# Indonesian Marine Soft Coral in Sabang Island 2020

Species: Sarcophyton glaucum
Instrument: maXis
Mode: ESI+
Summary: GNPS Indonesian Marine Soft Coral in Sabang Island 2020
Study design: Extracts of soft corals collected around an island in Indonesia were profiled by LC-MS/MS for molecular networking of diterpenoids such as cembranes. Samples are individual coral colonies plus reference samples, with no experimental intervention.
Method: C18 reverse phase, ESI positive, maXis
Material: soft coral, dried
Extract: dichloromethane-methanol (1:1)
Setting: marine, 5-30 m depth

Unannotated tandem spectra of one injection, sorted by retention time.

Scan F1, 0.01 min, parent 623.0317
strong (>30%): 477.9858 540.0045 623.0319
medium (5-30%): 289.9323 331.9434 351.9516 393.9636 413.9711 415.9675 455.9832 457.9788 475.9892 541.0082 558.0148
weak (<5%): 269.9240 290.9157 291.9274 352.9354 353.9468 395.9606 478.9832 559.0209

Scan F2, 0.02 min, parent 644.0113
strong (>30%): 325.2030 326.2065 644.0097
medium (5-30%): 327.2186 339.1817 340.1834 341.2020 342.2072 343.2165 602.0206
weak (<5%): 328.2194

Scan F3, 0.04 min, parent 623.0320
strong (>30%): 477.9857 540.0039 623.0317
medium (5-30%): 331.9449 351.9513 393.9639 413.9714 415.9673 455.9828 457.9792 475.9893 541.0074 558.0163
weak (<5%): 269.9235 289.9312 353.9481

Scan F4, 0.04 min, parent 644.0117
strong (>30%): 325.2032
medium (5-30%): 326.2073 327.2180 339.1818 341.2003 343.2121 602.0210 644.0108
weak (<5%): 328.2244 340.1927 342.2021 345.2234 622.0223

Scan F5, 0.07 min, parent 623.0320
strong (>30%): 477.9853 540.0040 623.0323
medium (5-30%): 289.9319 331.9437 351.9528 393.9635 413.9706 415.9666 455.9825 475.9908 541.0071 558.0147
weak (<5%): 269.9239 290.9151 457.9789 478.9836

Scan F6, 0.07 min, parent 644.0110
strong (>30%): 325.2041 326.2067 644.0125
medium (5-30%): 327.2178 339.1822 341.1983 343.2149 602.0219
weak (<5%): 328.2238 340.1836 342.2008 345.2265

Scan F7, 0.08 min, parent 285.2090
strong (>30%): 95.0585 105.0426 107.0591 119.0603 121.0772 131.0612 133.0785 143.0630 145.0795 147.0954 156.0707 157.0798 159.0955 169.0794 171.0966 173.1125 175.0907 185.1128 199.1320 211.1323 227.1654 267.1951

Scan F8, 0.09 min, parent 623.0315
strong (>30%): 540.0039 623.0318
medium (5-30%): 289.9309 331.9447 351.9520 393.9632 413.9708 415.9660 455.9826 475.9901 477.9850 541.0063 558.0150
weak (<5%): 353.9471 395.9590 457.9774 559.0193

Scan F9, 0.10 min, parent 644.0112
strong (>30%): 325.2039
medium (5-30%): 326.2075 327.2199 339.1851 340.1853 341.1994 342.2016 343.2130 602.0256 644.0118
weak (<5%): 327.1737 328.2231 344.2202

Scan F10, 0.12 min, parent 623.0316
strong (>30%): 540.0035 623.0316
medium (5-30%): 289.9319 331.9442 351.9509 393.9638 413.9706 415.9666 455.9821 457.9795 475.9890 477.9854 541.0048 558.0148
weak (<5%): 353.9462 373.9563

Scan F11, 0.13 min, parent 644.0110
strong (>30%): 325.2036
medium (5-30%): 326.2071 327.2161 328.2270 339.1816 341.1987 342.1995 343.2110 602.0240 644.0135
weak (<5%): 340.1840 344.2158

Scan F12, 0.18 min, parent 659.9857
strong (>30%): 341.1986 343.2169 357.1955
medium (5-30%): 320.8961 325.2027 327.2135 339.1812 340.1880 342.2027 344.2208 345.2344 355.1778 356.1792 359.2154 518.0123
weak (<5%): 343.1730 360.1765 361.2159 622.0235

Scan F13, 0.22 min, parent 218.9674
strong (>30%): 84.9992
medium (5-30%): 86.0016 98.0679 100.0832 138.0304 139.9352 144.0780 147.9688 156.9361 165.9817 183.9381 183.9913 186.1277
weak (<5%): 125.0197 144.9207 148.9093 159.0429 171.0342 173.9586 173.9915 186.0920 212.9423

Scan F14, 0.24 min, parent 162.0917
strong (>30%): 162.0916
medium (5-30%): 102.0643 116.0815
weak (<5%): 58.0340 60.0472 60.9971 70.9815 83.0444 84.9992 86.0016 86.0693 98.0685 101.0326 103.0124 103.0669 114.0663 115.0360 117.0833 128.0838 130.0610 137.9746 160.0769

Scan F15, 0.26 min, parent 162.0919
strong (>30%): 162.0917
medium (5-30%): 102.0640 116.0805
weak (<5%): 58.0337 60.0501 60.9986 84.9995 86.0308 96.0559 98.0712 99.9951 100.0486 101.0326 103.0109 109.0017 114.0650 115.0388 121.0634 130.0628 146.0571 160.0773 160.1088

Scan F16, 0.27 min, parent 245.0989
strong (>30%): 137.0477 186.0813 245.0983
medium (5-30%): 138.0541 150.0569 151.0640 155.0604 163.0664 168.0689 183.0581 184.0658 185.0727 187.0845 199.0540 199.0905 209.0754 230.0746
weak (<5%): 110.0342 136.0396 138.0322 153.0447 166.0529

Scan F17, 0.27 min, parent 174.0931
strong (>30%): 98.0689 114.0653 174.0934
medium (5-30%): 82.0354 83.0435 90.8739 100.0858 102.0646 127.0381 128.0827 142.0638
weak (<5%): 69.0129 81.9849 84.0518 85.0000 87.0397 92.8743 99.9534 99.9964 117.0422 158.0620 172.1105

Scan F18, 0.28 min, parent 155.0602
strong (>30%): 109.0499 110.0572 155.0603
medium (5-30%): 95.0327 111.0636 137.0481
weak (<5%): 68.0177

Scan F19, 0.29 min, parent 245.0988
strong (>30%): 137.0479 186.0814 230.0735 245.0990
medium (5-30%): 138.0541 144.0583 150.0567 151.0647 155.0610 163.0667 168.0695 183.0586 184.0655 185.0716 187.0848 199.0545 199.0886 209.0745 212.1474
weak (<5%): 138.0309 166.0517 214.1633

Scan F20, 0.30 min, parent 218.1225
strong (>30%): 84.9993 144.0580
medium (5-30%): 130.0416 143.0507 145.0608 159.0467 160.0201 178.0314 186.1304 218.1226
weak (<5%): 95.0187 105.0438 117.0434 154.0474 155.0393 158.0623 172.0865 184.1476

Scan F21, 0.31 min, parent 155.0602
strong (>30%): 109.0498 110.0577 155.0601
medium (5-30%): 95.0326 111.0632 137.0477
weak (<5%): 68.0183

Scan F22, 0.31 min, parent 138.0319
strong (>30%): 94.0374 138.0323
medium (5-30%): 78.0037 79.0119 92.0214 93.0292 95.0389 96.0177 110.0339
weak (<5%): 65.0091 80.0195 110.0101 111.0378 120.0187 125.0238 136.0138

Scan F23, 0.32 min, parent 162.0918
strong (>30%): 144.0585 162.0914
medium (5-30%): 91.0246 102.0638 105.0437 115.0290 116.0363 116.0814 117.0433 143.0499 145.0643 155.0411 160.0748
weak (<5%): 58.0346 88.0475 96.0512 98.0704 103.0286 104.0304 118.0409 145.0421 147.0593

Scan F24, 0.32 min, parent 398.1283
strong (>30%): 162.0346 164.0506
medium (5-30%): 93.0425 125.0703 135.0207 135.0557 143.0616 145.0775 146.0383 148.0297 149.0746 159.0621 163.0373 165.0564 172.0181 176.0507 177.0586 325.1070 368.2352 381.1028 396.2305 396.2657

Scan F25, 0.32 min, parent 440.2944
strong (>30%): 438.2787 440.2943
medium (5-30%): 392.2359
weak (<5%): 93.0422 98.0694 109.0406 119.0598 133.0418 133.0780 143.0649 145.0800 149.0751 153.0700 159.0599 163.0512 165.0714 167.0499 175.0922 406.2161 406.2564 408.2697 410.2497

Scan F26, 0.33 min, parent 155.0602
strong (>30%): 109.0499 110.0577 155.0599
medium (5-30%): 95.0326 111.0639 137.0477
weak (<5%): 68.0172

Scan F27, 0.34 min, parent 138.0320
strong (>30%): 92.0215 94.0376 138.0318
medium (5-30%): 65.0070 78.0043 93.0280 96.0159 110.0348
weak (<5%): 66.0021 79.0114 80.0193 95.0412 120.0180 125.0206 136.0182

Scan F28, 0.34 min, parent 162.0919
strong (>30%): 162.0913
medium (5-30%): 102.0649 103.0103 116.0836 144.0602
weak (<5%): 86.0688 96.0519 97.9401 98.9768 117.0857 119.0083 119.9587 128.0338 159.0606 160.0800

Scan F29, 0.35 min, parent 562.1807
strong (>30%): 164.0504 176.0510 325.1082 381.1009
medium (5-30%): 153.0336 162.0345 165.0534 175.0199 177.0580 190.0311 194.0624 326.1106 352.0700 353.1048 380.1198 382.1026
weak (<5%): 163.0393 204.0506 296.0794 339.0881 354.1053 562.1834

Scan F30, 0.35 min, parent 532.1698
strong (>30%): 162.0343 164.0498 176.0516 325.1099 381.1007
medium (5-30%): 148.0301 165.0541 172.0213 175.0200 177.0573 190.0325 326.1111 339.0879 352.0738 353.1057 382.1045
weak (<5%): 146.0396 163.0415 217.0452 341.1057 383.1066 532.1726
